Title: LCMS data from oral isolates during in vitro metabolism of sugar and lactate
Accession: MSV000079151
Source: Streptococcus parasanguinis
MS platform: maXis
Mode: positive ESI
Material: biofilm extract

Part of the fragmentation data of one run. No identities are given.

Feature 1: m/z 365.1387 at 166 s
120.0794 / 18; 174.9600 / 11; 189.0504 / 18; 208.9691 / 13; 217.8652 / 12; 219.0211 / 13; 240.2375 / 12; 253.1206 / 12; 289.0124 / 12; 322.7623 / 12; 343.2315 / 13; 357.0543 / 13; 360.2428 / 16; 365.1347 / 100

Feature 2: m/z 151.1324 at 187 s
108.0779 / 10; 114.0146 / 11; 118.0641 / 10; 120.0807 / 8; 128.0204 / 9; 132.0782 / 8; 134.0948 / 49; 134.9596 / 11; 135.1040 / 100; 136.1068 / 29; 138.0451 / 13; 149.0058 / 7; 149.1202 / 8; 151.1305 / 21

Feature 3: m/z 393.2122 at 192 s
172.9834 / 11; 211.1440 / 13; 251.9884 / 10; 296.2022 / 10; 302.9783 / 10; 305.0042 / 10; 320.9914 / 9; 329.9889 / 14; 348.9914 / 12; 357.8859 / 10; 358.0026 / 10; 360.0128 / 11; 370.0236 / 12; 393.2074 / 100

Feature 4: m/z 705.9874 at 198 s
269.9185 / 11; 393.3061 / 9; 444.0840 / 10; 476.0170 / 11; 476.7945 / 13; 520.4550 / 10; 526.0134 / 10; 530.9682 / 9; 603.0176 / 10; 643.2949 / 10; 644.0109 / 100; 645.0127 / 9; 677.4758 / 10; 705.9823 / 13

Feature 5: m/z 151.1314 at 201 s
111.9710 / 6; 120.0792 / 11; 121.0846 / 8; 122.1007 / 4; 125.9727 / 7; 128.0181 / 6; 132.0004 / 3; 132.0805 / 8; 134.0954 / 25; 135.1037 / 100; 136.1050 / 15; 148.1083 / 5; 149.0617 / 6; 151.1316 / 17

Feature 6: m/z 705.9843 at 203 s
325.9845 / 13; 377.3058 / 12; 442.4581 / 16; 479.3530 / 16; 497.9480 / 13; 500.9145 / 15; 564.7075 / 11; 583.5764 / 12; 589.9493 / 12; 602.0205 / 18; 644.0122 / 100; 645.0032 / 18; 663.9565 / 11; 685.9749 / 20

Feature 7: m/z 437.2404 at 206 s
140.1457 / 11; 289.0327 / 11; 308.9722 / 10; 336.8898 / 11; 337.8878 / 15; 349.8444 / 11; 358.2510 / 11; 358.9558 / 10; 373.2692 / 11; 392.1819 / 10; 404.4707 / 13; 414.2755 / 9; 417.2459 / 9; 437.2347 / 100

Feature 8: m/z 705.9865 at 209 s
258.9449 / 11; 316.0579 / 12; 406.2018 / 10; 411.9982 / 11; 479.0090 / 11; 517.9954 / 12; 553.2037 / 10; 565.0435 / 11; 582.0078 / 11; 602.0021 / 13; 644.0092 / 100; 645.0196 / 43; 646.0109 / 11; 666.0095 / 17

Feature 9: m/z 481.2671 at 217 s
201.0874 / 76; 231.9396 / 64; 240.8919 / 74; 269.0592 / 69; 323.0843 / 67; 348.0564 / 80; 355.2328 / 72; 389.2553 / 69; 390.0685 / 57; 391.9890 / 61; 407.1852 / 82; 441.2953 / 100; 450.3042 / 68; 479.2225 / 60

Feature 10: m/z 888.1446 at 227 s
227.1296 / 9; 267.1099 / 56; 267.2212 / 9; 268.1138 / 10; 285.9385 / 11; 512.9139 / 10; 567.7479 / 10; 602.0325 / 17; 620.9197 / 10; 629.3488 / 10; 644.0111 / 100; 645.0098 / 30; 708.4567 / 10; 718.4717 / 12

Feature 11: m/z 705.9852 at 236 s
171.0858 / 13; 187.0038 / 14; 330.9985 / 15; 374.9517 / 11; 434.8640 / 11; 518.9036 / 12; 540.6008 / 11; 579.9814 / 12; 590.5784 / 13; 644.0095 / 100; 645.0127 / 14; 645.9782 / 11; 665.9841 / 12; 705.9777 / 22

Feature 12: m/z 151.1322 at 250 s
91.0551 / 7; 106.0046 / 7; 107.0721 / 14; 116.9359 / 6; 117.0651 / 6; 120.0795 / 5; 121.0869 / 12; 122.0942 / 7; 132.0067 / 6; 134.0956 / 57; 135.1042 / 100; 136.1092 / 12; 148.1095 / 6; 151.1291 / 46

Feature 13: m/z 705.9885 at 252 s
350.9696 / 19; 392.6788 / 13; 398.9704 / 13; 449.9496 / 14; 539.9992 / 15; 541.5218 / 13; 541.9943 / 16; 553.9623 / 14; 555.3966 / 14; 582.0140 / 18; 586.0504 / 13; 644.0087 / 100; 645.0087 / 19; 703.3279 / 15

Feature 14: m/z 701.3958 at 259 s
204.9038 / 10; 275.9383 / 12; 293.9868 / 10; 361.3730 / 9; 393.9022 / 12; 459.8904 / 10; 492.9247 / 13; 565.8620 / 10; 613.8335 / 11; 622.0141 / 19; 632.9135 / 9; 644.0067 / 100; 644.0975 / 10; 692.7328 / 10

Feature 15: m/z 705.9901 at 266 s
214.9814 / 14; 246.9842 / 12; 342.9958 / 12; 394.2935 / 12; 402.9355 / 13; 496.0051 / 11; 575.3034 / 11; 593.1056 / 13; 602.0151 / 17; 609.9448 / 13; 622.0481 / 11; 644.0129 / 100; 645.0097 / 16; 705.9804 / 15

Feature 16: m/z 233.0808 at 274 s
98.0555 / 8; 101.9501 / 11; 114.9729 / 9; 116.0016 / 10; 131.0043 / 10; 144.9550 / 11; 177.9925 / 9; 180.9225 / 8; 210.1302 / 13; 212.9495 / 8; 221.0405 / 10; 223.0630 / 10; 231.1061 / 9; 233.0787 / 100

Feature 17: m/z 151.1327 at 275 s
105.0704 / 4; 110.0107 / 4; 110.9751 / 4; 117.0608 / 4; 118.0663 / 4; 120.0811 / 9; 121.0837 / 9; 124.0193 / 4; 132.0020 / 6; 134.0955 / 38; 135.1041 / 100; 136.1047 / 5; 137.1138 / 5; 151.1322 / 13

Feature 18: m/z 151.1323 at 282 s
95.0693 / 4; 97.0294 / 5; 104.0527 / 4; 110.0023 / 4; 118.0728 / 4; 120.0792 / 13; 121.0869 / 4; 132.0005 / 4; 132.0806 / 4; 134.0960 / 25; 135.1044 / 100; 136.1086 / 4; 149.1176 / 4; 151.1317 / 31

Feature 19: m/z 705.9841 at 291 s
296.1064 / 16; 323.9542 / 12; 325.8374 / 11; 365.1360 / 11; 420.0885 / 14; 490.0043 / 12; 556.9268 / 12; 577.0518 / 13; 598.9506 / 12; 602.0230 / 11; 622.0205 / 31; 626.3471 / 11; 644.0131 / 100; 705.9791 / 14

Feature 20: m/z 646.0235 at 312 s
239.0852 / 2; 299.0071 / 3; 326.2361 / 3; 383.0138 / 2; 418.2629 / 2; 480.4454 / 3; 500.9725 / 2; 514.4971 / 3; 532.0096 / 3; 534.6891 / 3; 540.9660 / 2; 549.8292 / 3; 644.0107 / 100; 646.0177 / 10

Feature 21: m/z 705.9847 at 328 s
352.0070 / 12; 375.9775 / 13; 396.2166 / 11; 412.4228 / 13; 476.9991 / 14; 483.9307 / 16; 488.4198 / 15; 528.3715 / 10; 576.0819 / 12; 622.0265 / 12; 625.9140 / 13; 644.0068 / 100; 645.0146 / 21; 646.0125 / 11

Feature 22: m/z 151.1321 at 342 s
104.0466 / 3; 106.1153 / 3; 107.0851 / 3; 108.0697 / 4; 115.0506 / 3; 120.0808 / 14; 121.0891 / 3; 122.0960 / 5; 134.0963 / 25; 135.1046 / 100; 136.1071 / 19; 140.0093 / 3; 149.0789 / 3; 151.1299 / 17

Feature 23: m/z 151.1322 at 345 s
90.9791 / 3; 93.0677 / 2; 107.0715 / 5; 117.0521 / 3; 120.0788 / 13; 122.0958 / 8; 134.0967 / 30; 135.1045 / 100; 136.1072 / 10; 137.1044 / 3; 144.0889 / 3; 148.1102 / 3; 149.0569 / 3; 151.1292 / 11

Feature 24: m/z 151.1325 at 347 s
103.0542 / 3; 105.0722 / 4; 106.0701 / 3; 107.0724 / 3; 110.0107 / 3; 118.0620 / 3; 120.0812 / 17; 132.0005 / 6; 134.0966 / 41; 135.1039 / 100; 136.1066 / 21; 136.1321 / 3; 137.1137 / 3; 151.1296 / 16

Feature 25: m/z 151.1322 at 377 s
102.0466 / 4; 106.9739 / 4; 108.0826 / 4; 120.0804 / 11; 122.0872 / 3; 129.0652 / 4; 132.0083 / 3; 133.0874 / 5; 134.0962 / 42; 135.1047 / 100; 136.1077 / 16; 137.1091 / 3; 138.0662 / 3; 151.1299 / 29

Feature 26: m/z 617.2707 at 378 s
283.1121 / 64; 289.9370 / 59; 297.1252 / 100; 331.9525 / 76; 393.9578 / 63; 449.2071 / 61; 455.9912 / 78; 457.9796 / 60; 475.9901 / 63; 477.9880 / 58; 523.9982 / 62; 540.0097 / 73; 558.0167 / 64; 599.2593 / 100

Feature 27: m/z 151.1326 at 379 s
108.0833 / 4; 114.9985 / 3; 115.0525 / 4; 117.0543 / 4; 118.0613 / 3; 120.0598 / 4; 120.0806 / 16; 121.0852 / 3; 122.0924 / 6; 133.0866 / 5; 134.0959 / 53; 135.1040 / 100; 136.1078 / 21; 151.1308 / 21

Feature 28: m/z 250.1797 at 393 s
105.0743 / 12; 128.9838 / 10; 131.0670 / 8; 140.0352 / 9; 146.9723 / 8; 165.0079 / 11; 175.0075 / 11; 189.9546 / 10; 196.9129 / 19; 199.9771 / 12; 209.9889 / 8; 210.9591 / 11; 230.0756 / 11; 250.1772 / 100

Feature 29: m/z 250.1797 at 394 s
131.9548 / 8; 157.8949 / 9; 159.9597 / 10; 174.0453 / 12; 176.9427 / 17; 179.0855 / 11; 186.9467 / 12; 193.0170 / 12; 193.9970 / 8; 195.0128 / 11; 205.0322 / 10; 209.9659 / 8; 235.1017 / 16; 250.1777 / 100

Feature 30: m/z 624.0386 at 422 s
289.9422 / 3; 309.9516 / 2; 331.9566 / 4; 351.9586 / 3; 393.9697 / 5; 413.9746 / 4; 415.9756 / 3; 455.9876 / 5; 475.9949 / 4; 477.9877 / 5; 540.0045 / 10; 558.0144 / 5; 622.0286 / 100; 624.0296 / 2

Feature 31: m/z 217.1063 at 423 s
94.9277 / 14; 112.9165 / 11; 113.9678 / 9; 127.0450 / 15; 131.0078 / 8; 133.9282 / 11; 134.9296 / 8; 167.0233 / 9; 174.9917 / 6; 177.0127 / 10; 177.0856 / 11; 192.9975 / 12; 195.0044 / 7; 217.1042 / 100

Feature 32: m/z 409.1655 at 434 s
168.9398 / 9; 184.0717 / 8; 208.9089 / 7; 219.9471 / 10; 254.1795 / 10; 259.0604 / 8; 276.9246 / 9; 286.9492 / 7; 307.0839 / 8; 341.2363 / 10; 353.1057 / 8; 353.9888 / 8; 373.0197 / 9; 409.1611 / 100

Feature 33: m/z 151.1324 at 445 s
94.0655 / 2; 106.0682 / 3; 116.9317 / 2; 120.0804 / 8; 121.0848 / 4; 132.0085 / 2; 133.0844 / 2; 134.0963 / 35; 135.0615 / 2; 135.1047 / 100; 136.1078 / 7; 137.1045 / 3; 149.1155 / 2; 151.1308 / 18

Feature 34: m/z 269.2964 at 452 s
122.9115 / 11; 158.9580 / 11; 178.8913 / 11; 187.0312 / 12; 206.9261 / 12; 212.9439 / 10; 213.2330 / 12; 213.9907 / 10; 218.9508 / 13; 227.0399 / 13; 235.9968 / 15; 243.9568 / 10; 267.1338 / 13; 269.2935 / 100

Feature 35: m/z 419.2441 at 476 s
124.0216 / 9; 173.0569 / 9; 211.1470 / 11; 215.9631 / 9; 354.1087 / 11; 358.1687 / 11; 360.9802 / 13; 365.9771 / 11; 377.1903 / 9; 378.0528 / 9; 381.4151 / 9; 383.9925 / 10; 405.0078 / 10; 419.2389 / 100

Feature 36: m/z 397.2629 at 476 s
106.0659 / 25; 107.0716 / 6; 132.0457 / 18; 133.0476 / 9; 184.0774 / 6; 197.0023 / 6; 225.1042 / 9; 283.0117 / 6; 298.1879 / 100; 299.1957 / 21; 324.1722 / 21; 325.1727 / 6; 377.0126 / 9; 397.2595 / 25

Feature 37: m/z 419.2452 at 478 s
149.0181 / 8; 149.0351 / 9; 158.8943 / 9; 164.1067 / 10; 196.9547 / 10; 244.7717 / 8; 320.1613 / 8; 335.1937 / 9; 337.2043 / 8; 339.2210 / 8; 346.1446 / 14; 356.0174 / 13; 363.1916 / 10; 419.2422 / 100

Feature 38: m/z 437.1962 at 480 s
158.9696 / 5; 235.1414 / 6; 240.9631 / 5; 250.0274 / 5; 271.9233 / 5; 284.9098 / 5; 297.9896 / 5; 302.9433 / 5; 320.9274 / 7; 345.9397 / 5; 374.4432 / 5; 395.3970 / 7; 403.2513 / 5; 437.1950 / 100

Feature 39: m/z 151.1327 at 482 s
48.0563 / 3; 91.0537 / 3; 97.9728 / 3; 106.0707 / 3; 107.0836 / 3; 110.9751 / 3; 117.0629 / 2; 120.0816 / 12; 122.0599 / 3; 133.0866 / 4; 134.0961 / 28; 135.1045 / 100; 136.1075 / 11; 151.1313 / 24

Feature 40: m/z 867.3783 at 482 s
135.0072 / 2; 253.0860 / 2; 391.0481 / 2; 404.0150 / 2; 437.1920 / 2; 453.1677 / 100; 454.1707 / 23; 455.1694 / 14; 456.1711 / 3; 457.2103 / 3; 481.4953 / 2; 638.8912 / 2; 672.9100 / 2; 759.5531 / 2

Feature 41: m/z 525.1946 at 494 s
139.1362 / 45; 140.1416 / 13; 141.1494 / 3; 148.9914 / 3; 153.0578 / 4; 160.1080 / 4; 172.1167 / 7; 173.1223 / 3; 212.0038 / 3; 274.0909 / 100; 275.0924 / 19; 276.0903 / 11; 472.1044 / 3; 496.9453 / 3

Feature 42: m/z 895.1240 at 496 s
139.1358 / 32; 140.1382 / 18; 172.1104 / 10; 274.0905 / 100; 275.0916 / 38; 276.0899 / 18; 278.0916 / 9; 365.1931 / 13; 486.7982 / 10; 499.9756 / 9; 510.9510 / 11; 803.0219 / 11; 803.2474 / 10; 826.1162 / 9

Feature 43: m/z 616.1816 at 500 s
185.7785 / 50; 204.0447 / 40; 216.1387 / 39; 221.9440 / 42; 237.0190 / 40; 324.1550 / 42; 339.1516 / 39; 412.0876 / 39; 460.8775 / 42; 518.4960 / 52; 526.0276 / 56; 557.1663 / 100; 558.1592 / 47; 614.1796 / 93

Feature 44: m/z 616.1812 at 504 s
276.9611 / 8; 337.0992 / 14; 391.9814 / 10; 441.1744 / 10; 466.9943 / 8; 499.1484 / 9; 533.0159 / 8; 555.1579 / 13; 556.1946 / 10; 557.1607 / 40; 558.1743 / 23; 559.1676 / 10; 564.7980 / 11; 616.1791 / 100

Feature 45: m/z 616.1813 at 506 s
197.9951 / 10; 228.1056 / 11; 285.1349 / 10; 337.1971 / 10; 346.9251 / 13; 373.1389 / 10; 490.8992 / 10; 498.1529 / 13; 499.1480 / 16; 508.9377 / 10; 557.1594 / 70; 558.1677 / 28; 559.1695 / 11; 616.1733 / 100

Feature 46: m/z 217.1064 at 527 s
122.9600 / 12; 125.9930 / 12; 126.9554 / 11; 129.9598 / 19; 135.0499 / 21; 147.0037 / 16; 149.0108 / 11; 169.1080 / 14; 174.9917 / 13; 181.1153 / 15; 191.9622 / 13; 200.1629 / 15; 215.2117 / 12; 217.1047 / 100

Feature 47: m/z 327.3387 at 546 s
102.0909 / 23; 135.1147 / 25; 247.1188 / 26; 268.2668 / 22; 282.2805 / 100; 283.2761 / 40; 284.9670 / 25; 286.3067 / 25; 302.8083 / 26; 303.2760 / 33; 312.3182 / 38; 325.2702 / 23; 325.3196 / 22; 327.3342 / 96

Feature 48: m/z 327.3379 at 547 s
106.0928 / 32; 115.0562 / 29; 199.1282 / 29; 199.9294 / 27; 200.0814 / 30; 276.9612 / 31; 282.2789 / 69; 282.9435 / 31; 283.2819 / 41; 285.0847 / 37; 286.2822 / 28; 295.1725 / 31; 296.0999 / 28; 327.3371 / 100

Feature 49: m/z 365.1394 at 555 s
119.0828 / 8; 151.0757 / 8; 164.9083 / 10; 226.1741 / 8; 229.0746 / 8; 265.2732 / 8; 282.9014 / 8; 307.2610 / 9; 316.9505 / 9; 323.2098 / 8; 341.2390 / 11; 344.1655 / 8; 357.7923 / 8; 365.1350 / 100

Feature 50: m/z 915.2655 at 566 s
253.1022 / 3; 293.7372 / 3; 294.2402 / 100; 294.2830 / 3; 295.1680 / 3; 295.2428 / 25; 309.9532 / 3; 326.3878 / 3; 388.1495 / 3; 619.2953 / 3; 644.0087 / 19; 645.0089 / 3; 726.2986 / 3; 784.8322 / 4

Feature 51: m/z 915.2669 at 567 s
294.2411 / 100; 294.2835 / 2; 295.1693 / 2; 295.2432 / 17; 296.2500 / 3; 499.9673 / 2; 523.0107 / 2; 622.0124 / 2; 644.0075 / 18; 644.1039 / 2; 645.0067 / 9; 646.0196 / 2; 743.2645 / 3; 854.0172 / 3

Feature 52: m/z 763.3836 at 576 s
146.9770 / 5; 165.0080 / 3; 221.0507 / 8; 226.9560 / 3; 276.1536 / 3; 321.1435 / 15; 365.1335 / 11; 366.1408 / 7; 421.2317 / 100; 422.2350 / 35; 423.2401 / 5; 614.8160 / 3; 641.2731 / 3; 724.0097 / 3

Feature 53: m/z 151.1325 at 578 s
91.0590 / 2; 94.0710 / 1; 107.0729 / 2; 118.0621 / 2; 120.0816 / 8; 121.0844 / 3; 122.0969 / 3; 133.0890 / 1; 134.0963 / 34; 135.1042 / 100; 136.1080 / 12; 138.0892 / 1; 148.1095 / 1; 151.1309 / 24

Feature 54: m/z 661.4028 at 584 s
228.9090 / 29; 341.2085 / 48; 359.0508 / 19; 362.9122 / 100; 363.9199 / 21; 364.9099 / 45; 365.1408 / 19; 368.9071 / 18; 380.9266 / 50; 393.3304 / 18; 498.9886 / 19; 581.7615 / 19; 618.1962 / 26; 618.8743 / 20

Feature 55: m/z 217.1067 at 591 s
100.9880 / 7; 120.9535 / 11; 127.9936 / 9; 132.9949 / 15; 134.9275 / 6; 166.9875 / 11; 176.9402 / 8; 180.0965 / 10; 215.0167 / 10; 217.1041 / 100

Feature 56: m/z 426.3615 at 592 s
98.9781 / 11; 117.9994 / 13; 144.1081 / 11; 153.0070 / 11; 180.9628 / 10; 185.0767 / 12; 220.9212 / 12; 255.1515 / 13; 298.9318 / 10; 343.1975 / 11; 373.1391 / 12; 384.1564 / 10; 391.4222 / 11; 426.3563 / 100

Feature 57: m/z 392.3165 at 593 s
161.0995 / 9; 204.9298 / 8; 290.9751 / 9; 303.1133 / 9; 329.2342 / 8; 331.2341 / 11; 338.0053 / 8; 342.0384 / 11; 349.0116 / 9; 355.9575 / 12; 371.7526 / 7; 374.9635 / 9; 390.2986 / 31; 392.3136 / 100

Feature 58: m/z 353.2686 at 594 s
114.1018 / 4; 285.1787 / 5; 307.0621 / 4; 315.3015 / 9; 324.0798 / 8; 329.9206 / 6; 330.0435 / 6; 336.3224 / 8; 336.9451 / 5; 351.1415 / 7; 351.2795 / 8; 351.3223 / 6; 353.2674 / 100

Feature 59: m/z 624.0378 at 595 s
245.9366 / 2; 290.9251 / 2; 331.9529 / 3; 333.9463 / 2; 393.9706 / 4; 413.9772 / 2; 415.9736 / 3; 455.9869 / 5; 475.9930 / 5; 477.9877 / 5; 540.0042 / 14; 558.0142 / 4; 622.0302 / 100; 624.0365 / 3

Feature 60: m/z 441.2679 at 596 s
104.1096 / 12; 136.1206 / 16; 149.0328 / 17; 196.9716 / 14; 198.9990 / 15; 288.9249 / 12; 292.0216 / 12; 321.3948 / 12; 325.1771 / 12; 352.1342 / 12; 359.2015 / 14; 436.7381 / 12; 439.3246 / 12; 441.2667 / 100
